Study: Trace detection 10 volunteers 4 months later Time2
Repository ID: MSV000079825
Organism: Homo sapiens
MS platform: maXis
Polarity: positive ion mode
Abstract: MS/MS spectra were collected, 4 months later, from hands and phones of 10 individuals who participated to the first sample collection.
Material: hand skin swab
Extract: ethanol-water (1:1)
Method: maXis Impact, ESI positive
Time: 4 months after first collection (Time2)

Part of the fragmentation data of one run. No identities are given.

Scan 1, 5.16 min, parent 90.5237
peak(88.022, 10000) peak(79.032, 3059) peak(79.016, 6309)

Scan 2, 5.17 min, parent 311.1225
peak(311.127, 10000) peak(309.212, 703) peak(309.164, 525) peak(294.225, 445) peak(291.184, 454) peak(269.168, 480) peak(254.231, 454) peak(248.206, 463) peak(203.199, 516) peak(203.100, 596) peak(200.093, 436) peak(185.128, 418) peak(179.152, 436) peak(169.118, 729) peak(160.949, 463) peak(147.075, 463) peak(144.937, 988) peak(142.936, 1272) peak(113.136, 605) peak(109.120, 409) peak(109.099, 489) peak(99.046, 454)

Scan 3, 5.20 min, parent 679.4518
peak(679.459, 10000) peak(677.362, 642) peak(656.467, 486) peak(505.737, 462) peak(470.738, 619) peak(427.077, 493) peak(415.290, 564) peak(390.265, 501) peak(385.225, 525) peak(373.231, 470) peak(372.241, 2043) peak(371.240, 4597) peak(331.157, 893) peak(296.287, 454) peak(275.160, 509) peak(261.212, 525) peak(237.121, 478) peak(193.123, 540) peak(169.118, 470) peak(150.981, 525) peak(149.092, 446) peak(133.084, 486)

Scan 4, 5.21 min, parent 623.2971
peak(623.304, 10000) peak(621.528, 1942) peak(621.381, 1066) peak(621.318, 934) peak(515.365, 891) peak(485.187, 861) peak(437.215, 1270) peak(435.194, 1197) peak(410.360, 934) peak(387.216, 905) peak(365.169, 1124) peak(355.145, 847) peak(333.157, 905) peak(311.120, 1080) peak(287.154, 920) peak(277.155, 847) peak(275.203, 992) peak(273.124, 817) peak(210.117, 964) peak(175.150, 891) peak(125.063, 1036) peak(117.093, 905)

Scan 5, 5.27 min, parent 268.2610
peak(268.262, 10000) peak(254.107, 992) peak(249.195, 816) peak(249.160, 1552) peak(245.092, 1040) peak(240.231, 944) peak(236.082, 1248) peak(231.218, 800) peak(231.139, 784) peak(225.106, 976) peak(205.165, 1104) peak(205.142, 1024) peak(186.227, 1008) peak(169.051, 1120) peak(160.095, 1328) peak(160.042, 1008) peak(137.082, 784) peak(125.052, 832) peak(109.100, 1040) peak(101.057, 864) peak(97.061, 832) peak(91.050, 896)

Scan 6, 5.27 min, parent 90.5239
peak(90.525, 5469) peak(88.526, 4956) peak(88.021, 10000) peak(81.517, 4358)

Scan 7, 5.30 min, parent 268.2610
peak(266.294, 8732) peak(260.004, 5213) peak(259.145, 10000) peak(251.134, 7324) peak(231.178, 8453) peak(211.195, 6338) peak(209.181, 5917) peak(201.815, 5213) peak(191.183, 7181) peak(191.040, 8167) peak(185.123, 9861) peak(178.155, 5917) peak(170.189, 7181) peak(169.048, 7889) peak(157.057, 7463) peak(140.987, 6477) peak(136.082, 7181) peak(131.079, 5634) peak(127.077, 8592) peak(111.117, 8310) peak(109.096, 8028) peak(95.083, 7181)

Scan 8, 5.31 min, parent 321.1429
peak(311.078, 2255) peak(305.208, 2637) peak(301.089, 5062) peak(281.135, 2466) peak(280.145, 2382) peak(279.223, 2807) peak(274.125, 2382) peak(263.080, 2850) peak(260.123, 2255) peak(245.069, 10000) peak(227.111, 2977) peak(227.056, 4254) peak(209.043, 4000) peak(207.105, 2637) peak(189.109, 4679) peak(183.208, 2596) peak(163.042, 2466) peak(135.124, 2297) peak(129.056, 2850) peak(125.094, 4297) peak(101.063, 2850) peak(83.086, 2807)

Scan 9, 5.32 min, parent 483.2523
peak(483.258, 10000) peak(481.290, 938) peak(481.171, 680) peak(466.288, 645) peak(463.269, 856) peak(442.238, 762) peak(385.119, 680) peak(380.148, 727) peak(299.292, 680) peak(291.161, 891) peak(239.120, 715) peak(211.212, 645) peak(211.085, 680) peak(210.955, 680) peak(209.109, 598) peak(206.081, 668) peak(165.079, 856) peak(157.105, 610) peak(153.129, 657) peak(123.075, 621) peak(122.109, 750) peak(119.082, 586)

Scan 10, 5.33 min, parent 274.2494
peak(274.251, 10000) peak(272.290, 882) peak(262.136, 917) peak(257.168, 864) peak(255.237, 1129) peak(255.200, 2046) peak(232.199, 811) peak(231.057, 864) peak(228.207, 1005) peak(217.087, 1023) peak(212.119, 1482) peak(207.177, 1164) peak(203.117, 1305) peak(192.178, 776) peak(191.184, 1111) peak(177.091, 1146) peak(175.144, 741) peak(174.124, 988) peak(161.119, 776) peak(143.145, 1005) peak(137.132, 759) peak(81.067, 1111)

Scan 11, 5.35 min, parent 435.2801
peak(435.286, 10000) peak(432.726, 1050) peak(418.275, 1013) peak(417.273, 3594) peak(415.290, 810) peak(400.285, 785) peak(391.148, 1987) peak(377.166, 924) peak(373.136, 911) peak(369.154, 759) peak(364.147, 1342) peak(359.143, 924) peak(355.085, 734) peak(328.116, 823) peak(305.096, 1152) peak(285.164, 747) peak(278.103, 747) peak(275.151, 772) peak(171.099, 747) peak(165.094, 861) peak(157.120, 1202) peak(121.038, 1975)

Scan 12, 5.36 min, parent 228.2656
peak(228.268, 10000) peak(216.108, 394) peak(212.246, 340) peak(210.189, 544) peak(204.968, 88) peak(198.066, 523) peak(197.067, 421) peak(193.156, 285) peak(191.150, 278) peak(186.982, 238) peak(175.150, 414) peak(167.149, 319) peak(167.036, 163) peak(165.166, 360) peak(164.119, 442) peak(151.848, 258) peak(141.981, 285) peak(137.091, 353) peak(124.081, 340) peak(113.106, 278) peak(101.963, 299)

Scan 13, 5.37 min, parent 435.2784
peak(435.283, 10000) peak(433.260, 4338) peak(418.211, 2732) peak(417.271, 4377) peak(414.162, 3132) peak(399.221, 3174) peak(347.149, 2852) peak(343.133, 2610) peak(338.076, 3093) peak(333.146, 3735) peak(323.133, 2529) peak(301.185, 2651) peak(287.019, 2289) peak(265.164, 2450) peak(247.119, 2732) peak(240.972, 2329) peak(149.104, 2529) peak(146.063, 2852) peak(144.095, 3052) peak(122.032, 2369) peak(121.101, 2329) peak(121.038, 4016)

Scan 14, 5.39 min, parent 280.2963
peak(280.299, 10000) peak(263.168, 658) peak(230.096, 587) peak(228.150, 547) peak(223.095, 364) peak(219.174, 587) peak(215.182, 415) peak(213.047, 496) peak(195.086, 627) peak(193.092, 709) peak(191.024, 476) peak(183.038, 405) peak(173.146, 587) peak(149.024, 395) peak(147.075, 415) peak(109.100, 648) peak(104.104, 435) peak(99.078, 405) peak(98.097, 496) peak(97.989, 698) peak(91.053, 627) peak(87.051, 597)

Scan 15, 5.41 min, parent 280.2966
peak(280.298, 10000) peak(277.347, 407) peak(268.173, 722) peak(267.926, 420) peak(265.067, 617) peak(264.196, 656) peak(262.191, 591) peak(261.215, 499) peak(254.145, 866) peak(243.217, 512) peak(240.188, 459) peak(238.888, 420) peak(229.134, 945) peak(221.149, 420) peak(196.107, 696) peak(191.026, 525) peak(187.067, 866) peak(151.055, 761) peak(148.968, 892) peak(141.005, 591) peak(137.131, 787) peak(97.105, 591)

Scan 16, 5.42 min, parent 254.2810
peak(254.283, 10000) peak(237.184, 731) peak(235.196, 1068) peak(229.128, 731) peak(218.117, 674) peak(203.117, 974) peak(199.059, 580) peak(197.118, 992) peak(195.136, 824) peak(193.101, 749) peak(191.134, 262) peak(184.076, 206) peak(152.111, 693)

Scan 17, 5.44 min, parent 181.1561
peak(179.067, 7577) peak(169.077, 4849) peak(168.940, 4445) peak(163.147, 10000) peak(152.091, 5053) peak(139.965, 6366) peak(139.006, 5860) peak(138.959, 4645) peak(138.135, 5253) peak(137.128, 4849) peak(125.094, 5962) peak(123.116, 6162) peak(123.081, 4143) peak(111.092, 4645) peak(109.100, 5457) peak(97.964, 3536) peak(95.085, 4242) peak(91.977, 1212)

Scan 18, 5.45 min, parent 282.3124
peak(282.316, 10000) peak(280.288, 299) peak(269.142, 314) peak(265.112, 225) peak(264.086, 200) peak(263.171, 255) peak(261.228, 205) peak(261.157, 304) peak(247.138, 215) peak(242.278, 215) peak(241.217, 284) peak(199.225, 220) peak(193.156, 324) peak(185.142, 244) peak(181.201, 294) peak(177.136, 195) peak(166.096, 269) peak(165.094, 349) peak(134.106, 309) peak(99.076, 249) peak(97.097, 205) peak(81.069, 289)

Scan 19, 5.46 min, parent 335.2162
peak(335.218, 10000) peak(333.202, 3672) peak(324.087, 1526) peak(319.219, 1554) peak(316.136, 1243) peak(306.135, 1610) peak(273.219, 1497) peak(268.157, 1384) peak(266.203, 1384) peak(257.146, 1215) peak(257.104, 1724) peak(210.109, 2062) peak(201.137, 1864) peak(195.103, 1384) peak(189.130, 1836) peak(186.080, 1469) peak(179.144, 1554) peak(164.106, 1328) peak(150.981, 1187) peak(99.082, 1497) peak(97.103, 1469) peak(76.075, 1610)

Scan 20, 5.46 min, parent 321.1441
peak(321.145, 10000) peak(319.172, 1250) peak(303.237, 1459) peak(301.151, 1204) peak(297.148, 1204) peak(296.133, 1482) peak(281.138, 1620) peak(279.196, 1204) peak(279.153, 1227) peak(272.105, 1573) peak(270.133, 1366) peak(249.094, 1273) peak(247.091, 1157) peak(244.128, 1389) peak(235.123, 1250) peak(229.065, 1157) peak(209.189, 1296) peak(157.100, 1552) peak(145.071, 1296) peak(129.097, 1620) peak(93.066, 1389) peak(85.098, 1366)

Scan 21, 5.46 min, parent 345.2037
peak(345.204, 3972) peak(329.162, 1768) peak(327.320, 2087) peak(327.251, 1855) peak(326.304, 2783) peak(325.167, 1681) peak(323.176, 1740) peak(309.721, 1740) peak(309.296, 5708) peak(308.292, 10000) peak(305.146, 1942) peak(292.027, 1855) peak(274.154, 1681) peak(266.205, 1681) peak(241.225, 1884) peak(237.222, 1652) peak(226.224, 1710) peak(179.070, 1652) peak(121.102, 1913) peak(107.070, 2000) peak(95.085, 3391) peak(81.071, 1913)

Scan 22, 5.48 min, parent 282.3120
peak(280.305, 5277) peak(265.206, 5277) peak(263.168, 7638) peak(262.110, 7085) peak(256.887, 5973) peak(246.075, 4027) peak(245.152, 8334) peak(237.150, 4860) peak(233.076, 6526) peak(231.084, 7918) peak(228.977, 9167) peak(228.132, 7222) peak(204.871, 5416) peak(172.092, 3471) peak(170.186, 10000) peak(165.022, 4167) peak(153.136, 7501) peak(122.070, 6805) peak(116.080, 6389)

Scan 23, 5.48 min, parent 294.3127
peak(294.315, 10000) peak(292.292, 756) peak(277.220, 879) peak(273.953, 756) peak(272.158, 742) peak(271.082, 1030) peak(269.168, 783) peak(268.222, 604) peak(253.216, 728) peak(233.070, 851) peak(231.066, 838) peak(229.113, 769) peak(203.134, 797) peak(189.125, 756) peak(183.057, 632) peak(151.104, 673) peak(149.158, 879) peak(140.076, 632) peak(120.962, 673) peak(105.087, 728) peak(95.085, 604) peak(85.063, 1016)

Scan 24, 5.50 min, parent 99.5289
peak(97.991, 3770) peak(97.026, 6230) peak(97.006, 10000) peak(89.001, 4307) peak(88.023, 4460) peak(88.004, 4231) peak(79.017, 4460)

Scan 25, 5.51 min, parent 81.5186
peak(81.521, 1919) peak(79.240, 812) peak(79.017, 10000)

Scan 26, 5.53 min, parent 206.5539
peak(204.051, 800) peak(200.006, 694) peak(197.185, 362) peak(197.009, 1417) peak(195.046, 4058) peak(185.050, 709) peak(184.184, 980) peak(180.997, 1222) peak(179.179, 739) peak(179.002, 2729) peak(167.012, 453) peak(166.961, 618) peak(164.992, 679) peak(162.999, 724) peak(160.988, 362) peak(125.993, 950) peak(111.083, 845) peak(106.035, 2383) peak(105.059, 407) peak(105.032, 10000)

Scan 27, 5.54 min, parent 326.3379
peak(326.341, 10000) peak(324.316, 656) peak(315.156, 904) peak(286.062, 576) peak(285.280, 1072) peak(268.264, 2800) peak(261.183, 546) peak(260.171, 596) peak(259.087, 576) peak(241.142, 616) peak(216.140, 546) peak(211.195, 586) peak(207.128, 656) peak(189.125, 923) peak(179.216, 596) peak(177.104, 685) peak(175.047, 635) peak(163.063, 616) peak(151.113, 695) peak(149.061, 923) peak(146.096, 596) peak(139.112, 725)

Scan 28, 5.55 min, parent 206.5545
peak(204.056, 1936) peak(197.008, 997) peak(196.121, 4077) peak(196.055, 1759) peak(196.024, 645) peak(195.048, 7388) peak(192.987, 1232) peak(190.158, 1554) peak(186.037, 2112) peak(184.187, 1554) peak(179.003, 1788) peak(171.112, 1378) peak(160.987, 2932) peak(144.001, 1495) peak(126.042, 821) peak(125.988, 1642) peak(123.117, 968) peak(106.870, 1232) peak(106.037, 2053) peak(105.967, 792) peak(105.032, 10000) peak(97.101, 1495)

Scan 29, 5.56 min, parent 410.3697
peak(410.375, 10000) peak(408.245, 679) peak(394.357, 410) peak(377.327, 863) peak(376.319, 2983) peak(371.171, 432) peak(367.363, 782) peak(350.340, 415) peak(348.320, 1246) peak(339.348, 609) peak(338.343, 1451) peak(331.307, 609) peak(321.312, 496) peak(243.159, 480) peak(198.187, 545) peak(161.020, 405) peak(153.126, 486) peak(149.135, 442) peak(142.121, 583) peak(123.113, 577) peak(111.120, 572) peak(109.100, 609)

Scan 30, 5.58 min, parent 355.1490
peak(355.152, 10000) peak(353.270, 328) peak(353.190, 334) peak(345.168, 295) peak(339.306, 328) peak(332.193, 531) peak(331.235, 317) peak(331.193, 624) peak(327.251, 306) peak(320.254, 301) peak(314.186, 514) peak(313.182, 629) peak(294.146, 317) peak(275.207, 367) peak(253.074, 339) peak(242.256, 306) peak(226.107, 301) peak(159.012, 290) peak(142.936, 1619) peak(131.095, 383) peak(130.060, 339) peak(113.096, 295)

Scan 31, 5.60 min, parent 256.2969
peak(256.298, 10000) peak(248.843, 220) peak(248.134, 423) peak(239.199, 423) peak(238.228, 344) peak(237.175, 441) peak(231.048, 308) peak(217.119, 520) peak(211.102, 599) peak(209.187, 599) peak(194.100, 317) peak(190.889, 159) peak(183.184, 405) peak(179.107, 396) peak(178.139, 485) peak(176.911, 590) peak(163.141, 493) peak(159.026, 379) peak(125.159, 79) peak(125.041, 467) peak(98.019, 176) peak(84.960, 414)

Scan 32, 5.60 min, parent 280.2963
peak(280.300, 10000) peak(278.741, 149) peak(263.204, 146) peak(261.183, 171) peak(250.251, 152) peak(245.186, 162) peak(205.918, 155) peak(185.134, 187) peak(184.206, 162) peak(170.181, 197) peak(163.146, 162) peak(160.960, 197) peak(155.103, 206) peak(150.139, 143) peak(130.107, 200) peak(124.999, 149) peak(116.966, 139) peak(115.077, 165) peak(109.104, 225) peak(107.082, 174) peak(97.099, 190) peak(97.067, 254)

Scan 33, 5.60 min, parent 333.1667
peak(331.332, 986) peak(329.173, 1075) peak(319.229, 950) peak(315.123, 1111) peak(301.130, 1093) peak(296.287, 1183) peak(293.253, 2097) peak(292.160, 1129) peak(273.114, 950) peak(271.220, 914) peak(254.215, 1720) peak(253.213, 10000) peak(224.909, 932) peak(203.080, 914) peak(201.945, 1111) peak(174.090, 1075) peak(150.058, 1183) peak(149.059, 1738) peak(145.100, 878) peak(140.996, 1022) peak(110.098, 1093) peak(109.104, 1039)

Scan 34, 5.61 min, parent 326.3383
peak(326.342, 10000) peak(324.325, 792) peak(324.255, 629) peak(316.911, 533) peak(307.292, 392) peak(292.235, 592) peak(280.241, 392) peak(268.265, 961) peak(251.200, 496) peak(215.059, 421) peak(207.116, 377) peak(206.089, 407) peak(181.126, 370) peak(181.038, 414) peak(177.117, 525) peak(176.075, 459) peak(165.171, 436) peak(153.134, 407) peak(152.113, 399) peak(149.061, 377) peak(142.933, 466) peak(133.059, 385)

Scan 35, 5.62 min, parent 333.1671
peak(325.195, 1220) peak(314.182, 1200) peak(313.149, 1520) peak(306.668, 1260) peak(302.877, 1520) peak(277.181, 1020) peak(266.205, 1160) peak(265.170, 1000) peak(258.159, 1260) peak(255.222, 2040) peak(254.217, 1140) peak(253.216, 10000) peak(246.088, 1020) peak(240.284, 1320) peak(239.104, 1320) peak(237.086, 1479) peak(227.204, 1060) peak(149.061, 2759) peak(130.076, 1120) peak(105.032, 2140) peak(103.033, 1220) peak(97.099, 1040)

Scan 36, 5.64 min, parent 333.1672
peak(314.196, 1345) peak(281.242, 1278) peak(279.123, 1367) peak(271.164, 1233) peak(266.286, 1412) peak(261.138, 1345) peak(255.018, 1412) peak(254.218, 3901) peak(253.214, 10000) peak(215.053, 1300) peak(192.095, 1256) peak(171.075, 1278) peak(161.136, 2018) peak(149.062, 2085) peak(135.110, 1211) peak(135.046, 1211) peak(131.053, 1233) peak(109.097, 1323) peak(105.032, 1525) peak(99.115, 1256) peak(97.103, 1278) peak(93.064, 1233)

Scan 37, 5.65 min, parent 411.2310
peak(411.232, 10000) peak(409.385, 1103) peak(394.380, 1401) peak(376.319, 4597) peak(371.241, 1121) peak(371.160, 1383) peak(368.137, 1421) peak(355.151, 2280) peak(348.329, 1252) peak(338.343, 1925) peak(330.264, 1345) peak(287.271, 1177) peak(228.132, 1234) peak(223.979, 1121) peak(212.101, 1121) peak(197.162, 1159) peak(183.176, 1196) peak(182.086, 1084) peak(169.118, 1177) peak(165.166, 1084) peak(133.103, 1234) peak(91.053, 1327)

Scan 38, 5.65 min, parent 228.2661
peak(219.003, 5951) peak(207.122, 6549) peak(199.050, 5357) peak(198.105, 5832) peak(197.090, 6311) peak(193.157, 5475) peak(186.955, 6906) peak(176.149, 4762) peak(169.833, 3334) peak(165.127, 4287) peak(165.056, 10000) peak(158.089, 5951) peak(154.096, 6311) peak(153.893, 3334) peak(151.047, 3809) peak(151.030, 5119) peak(137.170, 3334) peak(136.991, 6430) peak(113.019, 5832) peak(109.102, 7025) peak(105.031, 5594) peak(100.925, 6074)

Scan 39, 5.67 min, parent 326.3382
peak(326.340, 10000) peak(324.323, 391) peak(294.279, 450) peak(293.150, 398) peak(289.231, 428) peak(279.219, 361) peak(269.070, 472) peak(267.203, 457) peak(266.257, 347) peak(248.237, 376) peak(212.234, 398) peak(201.159, 420) peak(198.083, 354) peak(195.094, 339) peak(189.037, 391) peak(156.036, 332) peak(155.103, 347) peak(133.100, 376) peak(125.132, 391) peak(99.081, 524) peak(97.102, 376) peak(91.036, 501)

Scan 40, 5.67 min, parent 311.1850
peak(295.229, 3506) peak(293.213, 10000) peak(292.129, 3767) peak(276.237, 4351) peak(259.250, 5195) peak(213.056, 3701) peak(199.036, 3831) peak(185.020, 3635) peak(167.156, 4480) peak(167.105, 3311) peak(165.130, 3376) peak(157.077, 3767) peak(141.131, 3831) peak(131.090, 5195) peak(118.856, 3701) peak(113.127, 3701) peak(99.113, 3311) peak(93.066, 3376) peak(91.052, 3831) peak(89.061, 4417) peak(86.105, 3442) peak(85.100, 6040)

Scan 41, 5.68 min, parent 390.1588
peak(387.147, 3115) peak(371.194, 3225) peak(370.174, 2896) peak(369.186, 2952) peak(368.144, 3115) peak(367.213, 3442) peak(367.145, 7432) peak(363.170, 2952) peak(350.185, 3333) peak(349.177, 10000) peak(331.212, 3115) peak(329.205, 3059) peak(305.209, 3169) peak(291.119, 3662) peak(289.153, 2896) peak(287.184, 4810) peak(272.164, 3333) peak(227.124, 3552) peak(225.151, 4153) peak(219.100, 3169) peak(165.068, 3389) peak(149.024, 3442)

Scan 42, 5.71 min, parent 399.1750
peak(399.180, 10000) peak(397.347, 120) peak(357.144, 178) peak(356.162, 111) peak(354.957, 114) peak(343.182, 116) peak(323.178, 124) peak(321.231, 109) peak(319.283, 112) peak(319.222, 153) peak(298.147, 109) peak(282.279, 520) peak(280.145, 112) peak(269.263, 109) peak(268.257, 118) peak(263.223, 107) peak(255.124, 142) peak(240.235, 107) peak(166.009, 116) peak(151.092, 142) peak(142.937, 784) peak(100.075, 114)

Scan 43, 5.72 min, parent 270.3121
peak(270.315, 10000) peak(268.780, 343) peak(268.299, 840) peak(255.060, 402) peak(254.288, 568) peak(252.198, 402) peak(251.204, 959) peak(228.265, 177) peak(225.991, 426) peak(225.151, 615) peak(211.204, 320) peak(207.208, 402) peak(207.171, 568) peak(194.098, 828) peak(186.227, 343) peak(158.188, 1172) peak(136.928, 615) peak(130.162, 473) peak(121.095, 568) peak(111.079, 568) peak(109.102, 533) peak(100.089, 568)

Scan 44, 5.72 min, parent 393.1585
peak(355.250, 7340) peak(353.194, 5321) peak(349.225, 7524) peak(345.667, 6604) peak(331.214, 10000) peak(329.173, 5505) peak(314.203, 9085) peak(305.213, 5962) peak(298.247, 5137) peak(297.237, 8533) peak(287.192, 6972) peak(273.151, 5873) peak(273.078, 5137) peak(245.146, 5415) peak(243.165, 7429) peak(241.146, 7250) peak(235.218, 5873) peak(171.101, 5689) peak(143.089, 5778) peak(135.064, 5047) peak(129.056, 6146) peak(123.039, 5047)

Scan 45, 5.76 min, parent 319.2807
peak(317.670, 1371) peak(303.227, 1277) peak(291.188, 1776) peak(280.222, 1433) peak(277.191, 1309) peak(275.260, 1495) peak(275.085, 1652) peak(258.242, 1807) peak(257.245, 1371) peak(229.137, 1371) peak(227.054, 1309) peak(225.091, 2118) peak(191.175, 1901) peak(169.196, 1246) peak(152.097, 3364) peak(151.095, 10000) peak(133.085, 6294) peak(113.130, 1589) peak(111.117, 1558) peak(107.069, 4236) peak(89.058, 8721) peak(85.101, 4456)

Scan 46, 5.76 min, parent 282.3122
peak(282.315, 10000) peak(265.132, 771) peak(263.202, 990) peak(247.241, 655) peak(243.131, 975) peak(242.297, 903) peak(240.265, 815) peak(229.098, 829) peak(225.091, 873) peak(223.244, 786) peak(214.249, 815) peak(207.132, 961) peak(202.095, 771) peak(183.038, 728) peak(181.126, 844) peak(139.149, 757) peak(137.089, 888) peak(112.120, 815) peak(107.088, 699) peak(103.952, 684) peak(100.075, 684) peak(97.103, 728)

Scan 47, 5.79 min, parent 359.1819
peak(357.388, 581) peak(357.215, 629) peak(357.138, 605) peak(342.312, 581) peak(322.195, 641) peak(305.244, 712) peak(245.078, 605) peak(243.143, 629) peak(233.174, 581) peak(231.218, 664) peak(219.153, 641) peak(215.121, 842) peak(197.118, 605) peak(184.899, 593) peak(166.997, 771) peak(150.985, 1115) peak(150.137, 617) peak(149.993, 629) peak(148.988, 10000) peak(123.081, 652) peak(119.089, 593) peak(107.072, 984)

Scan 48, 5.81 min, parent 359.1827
peak(359.187, 3755) peak(357.339, 508) peak(357.162, 478) peak(341.258, 558) peak(340.220, 458) peak(331.217, 418) peak(321.217, 488) peak(302.102, 418) peak(299.213, 826) peak(298.288, 488) peak(291.069, 418) peak(227.200, 458) peak(202.129, 528) peak(166.993, 1056) peak(163.093, 488) peak(162.144, 508) peak(150.986, 448) peak(149.996, 438) peak(148.989, 10000) peak(133.101, 528) peak(107.072, 508) peak(98.983, 438)

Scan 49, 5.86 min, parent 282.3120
peak(280.238, 6835) peak(268.969, 6077) peak(266.215, 5315) peak(265.138, 4685) peak(253.206, 6835) peak(247.134, 8227) peak(243.136, 4176) peak(239.122, 7466) peak(234.174, 7722) peak(229.158, 5696) peak(227.135, 3798) peak(217.204, 2912) peak(213.079, 7216) peak(211.137, 4685) peak(211.070, 3798) peak(177.117, 7597) peak(175.107, 6579) peak(137.133, 2912) peak(125.127, 3418) peak(121.093, 6579) peak(97.102, 10000) peak(91.049, 5443)

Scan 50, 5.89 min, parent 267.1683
peak(251.197, 1801) peak(249.204, 1865) peak(225.112, 1383) peak(223.204, 3440) peak(217.126, 2090) peak(211.107, 3923) peak(205.202, 1287) peak(189.133, 1962) peak(182.992, 1447) peak(175.147, 1318) peak(169.123, 1865) peak(159.041, 2025) peak(155.045, 9326) peak(152.982, 2090) peak(151.151, 1254) peak(145.061, 1608) peak(121.102, 1865) peak(116.998, 2122) peak(111.119, 1383) peak(98.984, 10000) peak(97.099, 1801) peak(97.038, 2251)

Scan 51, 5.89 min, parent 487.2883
peak(485.281, 475) peak(443.187, 408) peak(442.194, 1002) peak(437.189, 677) peak(420.182, 383) peak(419.178, 1497) peak(409.340, 661) peak(408.341, 2242) peak(407.337, 10000) peak(402.171, 627) peak(401.163, 581) peak(383.157, 997) peak(367.282, 631) peak(365.150, 534) peak(301.267, 480) peak(257.246, 644) peak(241.160, 526) peak(239.149, 1439) peak(177.109, 378) peak(133.088, 1005) peak(95.090, 560) peak(89.060, 690)

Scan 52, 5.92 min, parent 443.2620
peak(421.183, 866) peak(409.325, 840) peak(400.285, 840) peak(383.146, 827) peak(382.141, 814) peak(381.161, 1208) peak(364.313, 2717) peak(363.310, 10000) peak(322.297, 893) peak(272.181, 918) peak(258.242, 814) peak(221.108, 879) peak(213.221, 945) peak(165.092, 958) peak(144.946, 866) peak(142.938, 879) peak(133.084, 2127) peak(127.148, 879) peak(122.026, 827) peak(113.125, 801) peak(102.067, 932) peak(89.058, 2271)

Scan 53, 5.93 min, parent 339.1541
peak(339.157, 6377) peak(337.226, 1071) peak(337.192, 681) peak(337.110, 1606) peak(322.314, 706) peak(322.212, 912) peak(302.074, 718) peak(297.306, 1144) peak(296.733, 754) peak(296.296, 10000) peak(296.198, 632) peak(269.035, 669) peak(268.164, 693) peak(245.077, 779) peak(239.239, 864) peak(238.181, 791) peak(226.081, 693) peak(209.164, 730) peak(195.147, 657) peak(165.130, 827) peak(142.941, 2251) peak(109.100, 681)

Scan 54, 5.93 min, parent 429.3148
peak(429.318, 10000) peak(427.370, 726) peak(427.253, 987) peak(413.165, 755) peak(385.147, 827) peak(371.157, 740) peak(369.234, 827) peak(349.132, 1016) peak(338.200, 1118) peak(332.779, 886) peak(308.295, 1176) peak(283.241, 740) peak(275.065, 740) peak(245.161, 929) peak(212.116, 784) peak(202.145, 886) peak(159.122, 784) peak(157.085, 784) peak(156.061, 856) peak(139.109, 944) peak(124.072, 784) peak(113.140, 914)

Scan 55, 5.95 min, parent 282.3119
peak(282.314, 10000) peak(277.055, 241) peak(274.283, 147) peak(273.163, 199) peak(271.134, 398) peak(265.128, 273) peak(220.206, 273) peak(177.176, 79) peak(133.096, 194) peak(107.090, 309) peak(99.044, 314) peak(97.024, 220) peak(95.087, 645)

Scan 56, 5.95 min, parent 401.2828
peak(401.286, 10000) peak(399.363, 565) peak(399.265, 842) peak(399.170, 462) peak(385.217, 337) peak(381.006, 370) peak(371.214, 337) peak(337.282, 304) peak(321.127, 310) peak(319.280, 516) peak(305.087, 299) peak(297.295, 1152) peak(296.294, 3298) peak(212.942, 315) peak(159.014, 299) peak(151.093, 527) peak(133.084, 603) peak(127.037, 315) peak(124.989, 299) peak(97.101, 337) peak(89.059, 321) peak(88.040, 299)

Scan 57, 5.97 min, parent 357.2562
peak(357.260, 10000) peak(355.122, 613) peak(349.150, 787) peak(348.693, 671) peak(347.234, 579) peak(347.182, 579) peak(339.251, 602) peak(335.216, 625) peak(311.025, 648) peak(297.302, 833) peak(296.296, 3020) peak(269.243, 1702) peak(227.192, 718) peak(203.123, 671) peak(199.995, 613) peak(193.128, 741) peak(161.136, 613) peak(148.990, 1932) peak(141.126, 613) peak(135.131, 729) peak(135.115, 995) peak(96.083, 625)

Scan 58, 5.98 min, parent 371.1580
peak(371.162, 10000) peak(369.169, 941) peak(363.197, 887) peak(362.234, 848) peak(329.205, 742) peak(327.185, 834) peak(291.153, 768) peak(270.281, 768) peak(264.147, 795) peak(257.213, 715) peak(256.227, 861) peak(243.003, 953) peak(223.095, 781) peak(218.111, 927) peak(201.150, 742) peak(172.944, 768) peak(163.105, 729) peak(129.091, 742) peak(129.056, 887) peak(125.881, 808) peak(113.096, 755) peak(107.063, 953)

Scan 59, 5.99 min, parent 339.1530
peak(339.157, 10000) peak(337.248, 1511) peak(337.099, 1151) peak(322.298, 828) peak(304.222, 917) peak(301.154, 1169) peak(297.292, 1097) peak(296.297, 4407) peak(294.163, 899) peak(283.177, 1115) peak(275.187, 971) peak(247.213, 881) peak(246.147, 1097) peak(209.161, 1025) peak(155.135, 1259) peak(142.936, 6509) peak(134.090, 953) peak(130.087, 863) peak(109.095, 1025) peak(96.083, 1025) peak(95.083, 863) peak(91.053, 935)

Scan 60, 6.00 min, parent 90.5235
peak(90.524, 5713) peak(88.522, 5000) peak(88.020, 10000) peak(79.515, 3572) peak(79.015, 4443)
